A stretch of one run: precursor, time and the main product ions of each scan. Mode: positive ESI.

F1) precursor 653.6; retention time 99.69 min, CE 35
mz_values = [635.6,634.9,401.3,389.4,383.3,371.3,327.3,219.1,215.1,201.0]
intensity_values = [76,49,39,22,100,15,13,13,19,19]

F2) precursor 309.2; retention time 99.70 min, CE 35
mz_values = [307.2,292.2,268.3,224.1,223.1,211.1,210.1,209.1,192.1,118.0]
intensity_values = [15,20,25,11,17,10,18,15,100,60]

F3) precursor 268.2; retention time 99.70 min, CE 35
mz_values = [268.2,211.1,210.1,198.1,197.0,196.1,184.0,183.0,182.0,169.0]
intensity_values = [15,15,11,38,63,44,25,100,78,10]

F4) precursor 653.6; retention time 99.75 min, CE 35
mz_values = [635.7,634.8,406.7,401.2,389.3,383.3,355.3,333.1,215.1,201.1]
intensity_values = [92,47,19,39,30,100,25,15,22,23]

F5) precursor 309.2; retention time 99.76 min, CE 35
mz_values = [307.3,294.3,292.2,268.2,223.1,211.1,210.0,209.1,192.1,118.0]
intensity_values = [14,10,19,23,16,11,19,15,100,62]

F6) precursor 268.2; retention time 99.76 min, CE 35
mz_values = [268.2,211.1,210.0,198.1,197.0,196.0,185.1,184.1,183.0,182.0]
intensity_values = [13,17,11,36,71,57,12,28,100,82]

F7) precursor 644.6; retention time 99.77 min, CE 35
mz_values = [627.2,626.2,608.8,595.0,586.4,523.4,477.1,459.3,447.6,281.0]
intensity_values = [82,100,49,22,18,24,19,21,17,22]

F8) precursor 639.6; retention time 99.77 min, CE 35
mz_values = [621.4,611.5,581.4,563.1,406.9,406.2,389.3,387.3,371.2,369.3]
intensity_values = [96,22,8,9,50,7,100,8,18,11]

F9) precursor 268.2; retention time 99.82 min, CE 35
mz_values = [212.1,211.1,198.1,197.1,196.1,185.0,184.0,183.0,182.0,168.0]
intensity_values = [11,18,45,67,43,15,29,100,71,10]

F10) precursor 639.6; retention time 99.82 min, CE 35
mz_values = [621.4,611.5,581.5,563.3,406.9,389.3,371.3,369.3,287.3,249.1]
intensity_values = [100,17,8,13,52,69,25,8,5,6]

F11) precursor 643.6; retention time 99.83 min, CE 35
mz_values = [628.0,627.3,626.4,598.7,581.4,573.3,530.4,421.2,357.1,309.3]
intensity_values = [45,69,100,19,29,17,16,16,16,16]

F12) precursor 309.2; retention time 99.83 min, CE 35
mz_values = [307.2,292.2,268.2,224.1,223.1,211.1,210.1,209.1,192.1,117.9]
intensity_values = [14,24,21,13,15,12,22,14,100,54]

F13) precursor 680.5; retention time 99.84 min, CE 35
mz_values = [662.4,661.4,645.9,644.0,634.6,624.6,607.6,468.6,309.4,291.5]
intensity_values = [100,28,24,22,15,15,16,21,19,16]

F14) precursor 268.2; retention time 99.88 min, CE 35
mz_values = [268.2,211.0,210.0,198.1,197.0,196.0,184.1,183.0,182.0,170.1]
intensity_values = [14,7,13,14,32,49,14,23,100,8]

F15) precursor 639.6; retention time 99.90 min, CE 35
mz_values = [621.4,611.5,581.3,563.2,407.0,406.4,389.2,387.2,371.3,369.4]
intensity_values = [100,29,10,12,50,15,88,14,21,10]

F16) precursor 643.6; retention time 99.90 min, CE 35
mz_values = [627.7,626.5,613.1,609.3,581.1,555.9,454.6,336.4,335.4,247.0]
intensity_values = [22,100,16,29,29,19,19,16,19,17]

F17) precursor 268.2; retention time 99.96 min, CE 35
mz_values = [268.2,211.0,210.1,198.1,197.1,196.0,184.1,183.0,182.0,129.9]
intensity_values = [11,8,13,11,43,54,16,21,100,8]

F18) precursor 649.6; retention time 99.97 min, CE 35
mz_values = [631.3,593.4,592.8,575.5,369.3,351.3,323.2,311.2,263.2,245.1]
intensity_values = [20,16,21,100,39,12,7,10,13,13]

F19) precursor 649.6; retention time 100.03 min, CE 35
mz_values = [631.5,630.6,593.0,575.6,369.1,351.2,323.3,311.2,263.2,245.3]
intensity_values = [25,7,29,100,31,9,11,10,6,12]

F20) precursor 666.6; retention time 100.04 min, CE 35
mz_values = [650.5,649.4,625.8,610.5,585.4,573.6,491.4,389.1,386.7,311.2]
intensity_values = [12,100,13,14,11,14,14,15,11,11]

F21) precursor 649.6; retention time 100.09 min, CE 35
mz_values = [631.5,593.2,575.6,369.2,367.3,351.1,323.2,311.3,263.3,245.3]
intensity_values = [17,31,100,26,5,11,5,6,6,6]

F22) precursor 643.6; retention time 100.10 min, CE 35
mz_values = [643.7,625.5,599.4,597.5,445.6,385.3,383.2,336.3,335.4,284.2]
intensity_values = [13,100,16,12,17,16,15,18,53,16]

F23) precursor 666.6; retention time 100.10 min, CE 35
mz_values = [649.3,636.6,621.3,611.3,609.5,607.4,569.5,455.3,417.3,311.1]
intensity_values = [100,21,32,37,19,21,16,22,15,52]

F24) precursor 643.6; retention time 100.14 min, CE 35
mz_values = [626.1,625.3,607.4,597.2,583.5,569.0,555.4,445.6,360.5,335.1]
intensity_values = [18,100,26,27,24,27,23,24,18,21]

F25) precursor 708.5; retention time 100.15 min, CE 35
mz_values = [689.8,663.3,607.3]
intensity_values = [1,100,15]

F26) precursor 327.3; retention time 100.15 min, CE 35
mz_values = [310.2,309.2,292.3,282.2,268.1,250.1,227.7,214.1,184.0,116.8]
intensity_values = [51,2,2,100,1,5,1,2,1,1]

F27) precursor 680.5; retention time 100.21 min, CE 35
mz_values = [663.2,662.3,661.5,645.3,635.2,634.4,622.4,617.2,599.4,318.1]
intensity_values = [20,100,32,17,14,14,16,22,18,14]

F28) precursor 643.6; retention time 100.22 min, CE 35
mz_values = [626.7,625.7,607.4,597.1,569.3,562.2,561.3,551.3,495.2,335.5]
intensity_values = [23,100,26,24,21,21,17,27,21,50]

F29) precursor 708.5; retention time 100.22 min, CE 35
mz_values = [663.3,607.4]
intensity_values = [100,14]

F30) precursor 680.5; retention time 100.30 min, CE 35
mz_values = [663.4,662.4,661.2,644.0,635.6,634.3,631.6,620.4,619.6,419.3]
intensity_values = [33,100,27,46,25,22,30,26,36,28]

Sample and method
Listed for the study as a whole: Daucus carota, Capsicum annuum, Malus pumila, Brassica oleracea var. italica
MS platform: LTQ-FT (Thermo Fisher Scientific)
Sample: organism: Daucus carota; isolate: KDRI2022_SE62_KP003; tissue: root
Project: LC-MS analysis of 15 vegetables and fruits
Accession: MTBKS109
